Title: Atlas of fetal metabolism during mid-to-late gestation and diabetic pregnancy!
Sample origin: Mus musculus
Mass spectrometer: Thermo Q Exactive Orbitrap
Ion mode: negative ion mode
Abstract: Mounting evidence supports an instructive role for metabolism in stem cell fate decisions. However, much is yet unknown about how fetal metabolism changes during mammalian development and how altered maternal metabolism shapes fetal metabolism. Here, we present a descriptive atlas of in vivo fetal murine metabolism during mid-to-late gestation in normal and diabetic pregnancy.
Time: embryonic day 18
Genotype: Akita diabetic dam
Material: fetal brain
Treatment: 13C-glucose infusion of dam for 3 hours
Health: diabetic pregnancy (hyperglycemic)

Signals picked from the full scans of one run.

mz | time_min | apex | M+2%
130.021 | 10.68 | 7.7e4 | -
296.999 | 10.68 | 6.8e4 | -
176.018 | 10.68 | 5.0e4 | -
293.997 | 10.68 | 4.6e4 | -
561.974 | 10.68 | 3.3e4 | -
374.976 | 10.68 | 3.1e4 | -
131.025 | 10.68 | 3.0e4 | -
177.022 | 10.68 | 2.2e4 | -
371.974 | 10.68 | 2.1e4 | -
86.031 | 10.68 | 1.8e4 | -
583.957 | 10.68 | 1.7e4 | -
526.925 | 10.68 | 1.5e4 | -
232.002 | 10.68 | 1.5e4 | -
134.924 | 10.68 | 1.4e4 | -
604.068 | 10.73 | 1.2e5 | 34
191.088 | 10.73 | 1.0e5 | -
191.028 | 10.73 | 9.4e4 | -
366.025 | 10.73 | 9.2e4 | -
213.001 | 10.73 | 6.7e4 | -
190.951 | 10.73 | 5.3e4 | -
212.988 | 10.73 | 4.0e4 | -
193.096 | 10.73 | 3.8e4 | -
230.999 | 10.73 | 3.6e4 | -
192.092 | 10.73 | 3.5e4 | -
191.030 | 10.73 | 3.4e4 | -
193.034 | 10.73 | 3.4e4 | -
607.078 | 10.73 | 3.2e4 | -
180.951 | 10.73 | 3.2e4 | -
192.031 | 10.73 | 2.9e4 | -
234.983 | 10.73 | 2.9e4 | -
88.010 | 10.73 | 2.6e4 | -
610.088 | 10.73 | 2.6e4 | -
191.033 | 10.73 | 2.2e4 | -
310.978 | 10.73 | 2.2e4 | -
247.009 | 10.73 | 2.1e4 | -
252.981 | 10.73 | 1.9e4 | -
215.008 | 10.73 | 1.9e4 | -
214.004 | 10.73 | 1.8e4 | -
388.007 | 10.73 | 1.7e4 | -
301.530 | 10.73 | 1.5e4 | -
191.039 | 10.73 | 1.5e4 | -
526.910 | 10.73 | 1.5e4 | -
262.056 | 10.79 | 1.2e5 | -
190.991 | 10.79 | 9.5e4 | -
190.948 | 10.79 | 7.9e4 | -
191.026 | 10.79 | 5.0e4 | -
191.050 | 10.79 | 3.7e4 | -
152.926 | 10.79 | 3.4e4 | -
191.993 | 10.79 | 2.9e4 | -
176.935 | 10.79 | 2.8e4 | -
191.951 | 10.79 | 2.7e4 | -
192.953 | 10.79 | 2.6e4 | -
193.033 | 10.79 | 2.4e4 | -
182.898 | 10.85 | 1.1e5 | -
136.961 | 10.85 | 4.8e4 | -
192.997 | 10.85 | 3.4e4 | -
190.998 | 10.85 | 1.8e4 | -
175.024 | 10.90 | 1.6e5 | -
205.034 | 10.90 | 1.4e5 | -
182.988 | 10.90 | 9.3e4 | -
252.924 | 10.90 | 7.3e4 | -
360.970 | 10.90 | 5.5e4 | -
404.130 | 10.90 | 5.5e4 | -
341.998 | 10.90 | 3.4e4 | -
345.008 | 10.90 | 3.1e4 | -
244.045 | 10.90 | 3.0e4 | -
234.913 | 10.90 | 2.9e4 | -
348.911 | 10.90 | 2.0e4 | -
312.891 | 10.90 | 1.6e4 | -
220.899 | 10.90 | 1.6e4 | -
175.945 | 10.90 | 1.3e4 | -
264.018 | 10.90 | 1.3e4 | -
158.943 | 10.96 | 9.2e4 | -
184.932 | 10.96 | 3.9e4 | -
525.018 | 10.96 | 3.6e4 | -
260.892 | 10.96 | 2.3e4 | -
238.910 | 10.96 | 2.3e4 | -
330.901 | 10.96 | 2.2e4 | -
278.920 | 10.96 | 1.7e4 | -
249.144 | 11.02 | 8.1e4 | -
481.976 | 11.02 | 5.6e4 | -
128.070 | 11.02 | 4.1e4 | -
286.067 | 11.02 | 2.5e4 | -
187.144 | 11.02 | 2.3e4 | -
326.060 | 11.02 | 2.2e4 | -
251.469 | 11.02 | 2.1e4 | -
237.091 | 11.02 | 1.7e4 | -
402.055 | 11.02 | 1.6e4 | -
198.916 | 11.02 | 1.5e4 | -
270.934 | 11.02 | 1.2e4 | -
304.060 | 11.07 | 2.2e5 | -
189.124 | 11.07 | 3.0e4 | -
269.518 | 11.07 | 2.5e4 | -
338.048 | 11.07 | 2.5e4 | -
390.980 | 11.07 | 1.3e4 | -
231.532 | 11.13 | 9.3e4 | -
484.047 | 11.13 | 9.0e4 | 28
370.019 | 11.13 | 6.2e4 | -
248.023 | 11.13 | 4.7e4 | -
506.029 | 11.13 | 2.7e4 | -
308.506 | 11.13 | 1.8e4 | -
204.032 | 11.13 | 1.6e4 | -
582.024 | 11.13 | 1.5e4 | -
297.152 | 11.13 | 1.5e4 | -
188.092 | 11.13 | 1.4e4 | -
161.092 | 11.13 | 1.4e4 | -
200.941 | 11.13 | 1.2e4 | -
422.086 | 11.19 | 1.1e5 | -
196.928 | 11.19 | 3.9e4 | -
251.041 | 11.19 | 2.3e4 | -
171.076 | 11.19 | 1.4e4 | -
297.972 | 11.19 | 1.4e4 | -
368.998 | 11.19 | 1.3e4 | -
131.081 | 11.25 | 1.5e5 | -
432.125 | 11.25 | 3.9e4 | -
305.047 | 11.25 | 3.8e4 | -
116.981 | 11.25 | 2.7e4 | -
328.057 | 11.25 | 2.2e4 | -
386.033 | 11.25 | 1.5e4 | -
161.008 | 11.25 | 1.4e4 | -
99.007 | 11.25 | 1.4e4 | -
313.930 | 11.31 | 2.3e4 | -
214.939 | 11.31 | 2.2e4 | -
167.943 | 11.31 | 1.4e4 | -
238.869 | 11.36 | 1.6e5 | -
237.870 | 11.36 | 1.5e5 | -
234.871 | 11.36 | 1.3e5 | -
239.871 | 11.36 | 9.6e4 | -
242.872 | 11.36 | 8.6e4 | -
236.870 | 11.36 | 8.5e4 | -
224.915 | 11.36 | 6.7e4 | -
162.892 | 11.36 | 5.2e4 | -
318.847 | 11.36 | 5.1e4 | -
316.847 | 11.36 | 3.9e4 | -
315.848 | 11.36 | 3.4e4 | -
159.893 | 11.36 | 3.3e4 | -
160.891 | 11.36 | 3.2e4 | -
320.977 | 11.36 | 3.1e4 | -
312.848 | 11.36 | 2.8e4 | -
139.006 | 11.36 | 2.3e4 | -
161.893 | 11.36 | 2.2e4 | -
164.894 | 11.36 | 2.2e4 | -
314.847 | 11.36 | 2.1e4 | -
317.847 | 11.36 | 1.9e4 | -
158.892 | 11.36 | 1.8e4 | -
274.906 | 11.36 | 1.5e4 | -
161.992 | 11.36 | 1.2e4 | -
302.051 | 11.42 | 7.1e4 | -
411.089 | 11.42 | 4.4e4 | -
192.918 | 11.42 | 3.3e4 | -
156.894 | 11.42 | 3.0e4 | -
208.934 | 11.42 | 2.9e4 | -
286.012 | 11.42 | 2.8e4 | -
320.850 | 11.42 | 1.8e4 | -
184.990 | 11.42 | 1.7e4 | -
182.895 | 11.48 | 5.2e4 | -
404.130 | 11.48 | 4.1e4 | -
168.990 | 11.48 | 4.0e4 | -
343.062 | 11.48 | 2.7e4 | -
136.948 | 11.48 | 2.3e4 | -
202.942 | 11.48 | 1.6e4 | -
382.952 | 11.48 | 1.4e4 | -
601.008 | 11.54 | 4.1e4 | -
237.007 | 11.54 | 3.5e4 | -
582.036 | 11.54 | 3.3e4 | -
289.009 | 11.54 | 2.3e4 | -
258.891 | 11.54 | 1.9e4 | -
585.045 | 11.54 | 1.9e4 | -
622.990 | 11.54 | 1.8e4 | -
187.119 | 11.54 | 1.6e4 | -
229.953 | 11.54 | 1.5e4 | -
173.008 | 11.60 | 1.9e5 | -
497.064 | 11.60 | 3.4e4 | -
521.982 | 11.65 | 1.8e5 | 4
543.949 | 11.65 | 6.5e4 | 19
184.895 | 11.65 | 3.1e4 | -
257.924 | 11.65 | 1.5e4 | -
159.113 | 11.71 | 1.0e5 | -
271.472 | 11.71 | 3.7e4 | -
279.072 | 11.71 | 2.2e4 | -
333.078 | 11.71 | 2.2e4 | -
199.105 | 11.71 | 2.1e4 | -
243.096 | 11.71 | 1.4e4 | -
95.004 | 11.77 | 2.6e4 | -
264.908 | 11.77 | 2.4e4 | -
174.917 | 11.77 | 2.1e4 | -
116.922 | 11.77 | 1.9e4 | -
194.895 | 11.77 | 1.8e4 | -
116.912 | 11.77 | 1.7e4 | -
88.003 | 11.77 | 1.5e4 | -
194.939 | 11.83 | 3.3e4 | -
236.921 | 11.83 | 2.6e4 | -
196.894 | 11.83 | 2.5e4 | -
138.909 | 11.83 | 2.3e4 | -
137.026 | 11.83 | 2.0e4 | -
216.853 | 11.83 | 1.6e4 | -
150.937 | 11.83 | 1.2e4 | -
192.910 | 11.89 | 1.5e5 | -
114.933 | 11.89 | 1.2e5 | -
196.902 | 11.89 | 1.1e5 | -
273.883 | 11.89 | 1.0e5 | -
118.925 | 11.89 | 6.8e4 | -
350.860 | 11.89 | 6.7e4 | -
290.893 | 11.89 | 6.7e4 | -
250.036 | 11.89 | 6.6e4 | -
222.914 | 11.89 | 5.8e4 | -
274.880 | 11.89 | 3.9e4 | -
336.898 | 11.89 | 3.9e4 | -
138.940 | 11.89 | 3.9e4 | -
180.957 | 11.89 | 3.7e4 | -
310.901 | 11.89 | 2.7e4 | -
368.870 | 11.89 | 2.6e4 | -
99.924 | 11.89 | 2.3e4 | -
316.889 | 11.89 | 2.3e4 | -
176.894 | 11.89 | 2.2e4 | -
292.891 | 11.89 | 1.8e4 | -
258.903 | 11.89 | 1.7e4 | -
332.896 | 11.89 | 1.6e4 | -
156.954 | 11.89 | 1.4e4 | -
143.914 | 11.95 | 4.8e4 | -
270.888 | 11.95 | 2.3e4 | -
345.127 | 11.95 | 2.2e4 | -
194.896 | 11.95 | 2.2e4 | -
116.941 | 11.95 | 2.1e4 | -
272.018 | 11.95 | 2.0e4 | -
240.889 | 11.95 | 1.9e4 | -
485.197 | 11.95 | 1.8e4 | -
156.920 | 11.95 | 1.7e4 | -
194.934 | 11.95 | 1.7e4 | -
307.994 | 11.95 | 1.6e4 | -
310.877 | 11.95 | 1.5e4 | -
171.959 | 11.95 | 1.4e4 | -
323.145 | 12.00 | 1.0e5 | -
156.942 | 12.00 | 1.0e5 | -
228.931 | 12.00 | 8.1e4 | -
140.964 | 12.00 | 5.6e4 | -
182.930 | 12.00 | 5.3e4 | -
134.972 | 12.00 | 4.0e4 | -
314.885 | 12.00 | 3.8e4 | -
312.011 | 12.00 | 2.7e4 | -
290.029 | 12.00 | 2.6e4 | -
194.912 | 12.00 | 1.9e4 | -
233.923 | 12.00 | 1.8e4 | -
354.878 | 12.00 | 1.7e4 | -
116.931 | 12.00 | 1.7e4 | -
297.916 | 12.00 | 1.5e4 | -
336.867 | 12.00 | 1.3e4 | -
268.070 | 12.00 | 1.2e4 | -
188.938 | 12.06 | 1.5e5 | -
94.992 | 12.06 | 1.3e5 | -
140.977 | 12.06 | 7.0e4 | -
250.947 | 12.06 | 6.9e4 | -
298.913 | 12.06 | 5.5e4 | -
206.949 | 12.06 | 5.2e4 | -
294.903 | 12.06 | 3.0e4 | -
244.905 | 12.06 | 2.9e4 | -
320.895 | 12.06 | 2.7e4 | -
246.929 | 12.06 | 2.5e4 | -
176.941 | 12.06 | 2.5e4 | -
116.923 | 12.06 | 2.1e4 | -
291.893 | 12.06 | 1.7e4 | -
392.862 | 12.06 | 1.6e4 | -
280.903 | 12.06 | 1.6e4 | -
184.937 | 12.06 | 1.4e4 | -
300.902 | 12.06 | 1.2e4 | -
260.928 | 12.06 | 1.2e4 | -
122.966 | 12.12 | 2.0e5 | -
235.953 | 12.12 | 7.7e4 | -
206.046 | 12.12 | 6.9e4 | -
204.912 | 12.12 | 6.6e4 | -
328.924 | 12.12 | 6.2e4 | -
166.956 | 12.12 | 6.0e4 | -
258.920 | 12.12 | 5.5e4 | -
254.919 | 12.12 | 3.9e4 | -
220.935 | 12.12 | 3.6e4 | -
116.914 | 12.12 | 2.4e4 | -
94.969 | 12.12 | 2.3e4 | -
358.879 | 12.12 | 1.9e4 | -
194.897 | 12.12 | 1.9e4 | -
194.951 | 12.12 | 1.7e4 | -
162.959 | 12.12 | 1.6e4 | -
275.935 | 12.12 | 1.5e4 | -
408.890 | 12.12 | 1.2e4 | -
154.946 | 12.18 | 1.3e5 | -
232.924 | 12.18 | 1.2e5 | -
173.956 | 12.18 | 1.0e5 | -
174.953 | 12.18 | 6.7e4 | -
194.876 | 12.18 | 2.2e4 | -
197.957 | 12.18 | 2.0e4 | -
313.185 | 12.24 | 1.2e5 | -
291.055 | 12.24 | 4.6e4 | -
276.931 | 12.24 | 4.6e4 | -
287.038 | 12.24 | 4.5e4 | -
285.037 | 12.24 | 3.3e4 | -
154.958 | 12.24 | 1.4e4 | -
152.034 | 12.24 | 1.3e4 | -
185.089 | 12.29 | 1.5e5 | -
265.057 | 12.29 | 1.3e5 | -
182.938 | 12.29 | 1.1e5 | -
182.899 | 12.29 | 7.9e4 | -
229.080 | 12.29 | 6.7e4 | -
219.065 | 12.29 | 6.0e4 | -
115.919 | 12.29 | 5.8e4 | -
203.088 | 12.29 | 5.2e4 | -
110.022 | 12.29 | 5.2e4 | -
304.067 | 12.29 | 5.0e4 | -
251.062 | 12.29 | 4.2e4 | -
223.087 | 12.29 | 3.9e4 | -
184.952 | 12.29 | 3.7e4 | -
269.073 | 12.29 | 3.2e4 | -
238.108 | 12.29 | 2.9e4 | -
457.019 | 12.29 | 2.3e4 | -
381.202 | 12.29 | 1.8e4 | -
356.185 | 12.29 | 1.7e4 | -
170.081 | 12.29 | 1.5e4 | -
261.149 | 12.29 | 1.3e4 | -
94.982 | 12.29 | 1.3e4 | -
182.896 | 12.35 | 1.3e5 | -
462.002 | 12.35 | 8.8e4 | -
488.136 | 12.35 | 5.5e4 | -
510.132 | 12.35 | 5.3e4 | -
184.933 | 12.35 | 4.7e4 | -
380.000 | 12.35 | 4.4e4 | -
526.094 | 12.35 | 3.5e4 | -
441.968 | 12.35 | 2.2e4 | -
510.116 | 12.35 | 2.2e4 | -
365.014 | 12.35 | 2.1e4 | -
345.059 | 12.35 | 1.9e4 | -
441.023 | 12.35 | 1.8e4 | -
245.054 | 12.35 | 1.3e4 | -
358.017 | 12.41 | 1.3e5 | -
182.990 | 12.41 | 1.3e5 | -
194.029 | 12.41 | 1.3e5 | -
531.148 | 12.41 | 8.7e4 | -
490.124 | 12.41 | 8.0e4 | -
302.111 | 12.41 | 7.7e4 | -
707.076 | 12.41 | 7.5e4 | -
301.912 | 12.41 | 6.3e4 | -
325.078 | 12.41 | 5.6e4 | -
504.113 | 12.41 | 5.2e4 | -
195.032 | 12.41 | 4.3e4 | -
184.893 | 12.41 | 4.3e4 | -
302.186 | 12.41 | 3.7e4 | -
723.045 | 12.41 | 3.6e4 | -
138.033 | 12.41 | 2.5e4 | -
198.040 | 12.41 | 2.1e4 | -
159.578 | 12.41 | 2.0e4 | -
241.217 | 12.41 | 1.8e4 | -
185.080 | 12.41 | 1.5e4 | -
80.266 | 12.41 | 1.3e4 | -
685.095 | 12.46 | 2.2e5 | 12
137.531 | 12.46 | 1.9e5 | -
172.060 | 12.46 | 1.7e5 | -
502.012 | 12.46 | 1.6e5 | -
80.016 | 12.46 | 1.4e5 | -
324.075 | 12.46 | 1.3e5 | -
679.081 | 12.46 | 1.1e5 | 16
284.040 | 12.46 | 1.1e5 | -
984.181 | 12.46 | 1.1e5 | -
196.060 | 12.46 | 9.4e4 | -
173.008 | 12.46 | 8.8e4 | -
423.038 | 12.46 | 8.4e4 | -
71.238 | 12.46 | 7.6e4 | -
701.063 | 12.46 | 7.5e4 | -
380.028 | 12.46 | 7.2e4 | -
150.521 | 12.46 | 7.0e4 | -
342.032 | 12.46 | 6.0e4 | -
398.038 | 12.46 | 5.7e4 | -
665.089 | 12.46 | 5.7e4 | -
761.089 | 12.46 | 5.5e4 | -
73.680 | 12.46 | 4.4e4 | -
687.070 | 12.46 | 3.5e4 | -
852.216 | 12.46 | 3.4e4 | -
107.521 | 12.46 | 3.3e4 | -
213.063 | 12.46 | 3.2e4 | -
362.018 | 12.46 | 3.1e4 | -
184.969 | 12.46 | 3.1e4 | -
86.023 | 12.46 | 2.9e4 | -
417.992 | 12.46 | 2.8e4 | -
75.513 | 12.46 | 2.7e4 | -
874.198 | 12.46 | 2.4e4 | -
579.989 | 12.46 | 2.3e4 | -
521.550 | 12.46 | 2.2e4 | -
71.237 | 12.46 | 2.1e4 | -
478.004 | 12.46 | 1.8e4 | -
512.106 | 12.46 | 1.7e4 | -
214.070 | 12.46 | 1.3e4 | -
73.679 | 12.46 | 1.3e4 | -
319.993 | 12.51 | 1.8e5 | -
358.008 | 12.51 | 7.4e4 | -
320.025 | 12.51 | 6.3e4 | -
553.131 | 12.51 | 5.9e4 | -
501.016 | 12.51 | 4.3e4 | -
346.057 | 12.51 | 3.7e4 | -
362.030 | 12.51 | 3.4e4 | -
182.980 | 12.51 | 2.8e4 | -
100.039 | 12.51 | 2.4e4 | -
205.159 | 12.51 | 1.7e4 | -
172.024 | 12.51 | 1.5e4 | -
361.150 | 12.51 | 1.5e4 | -
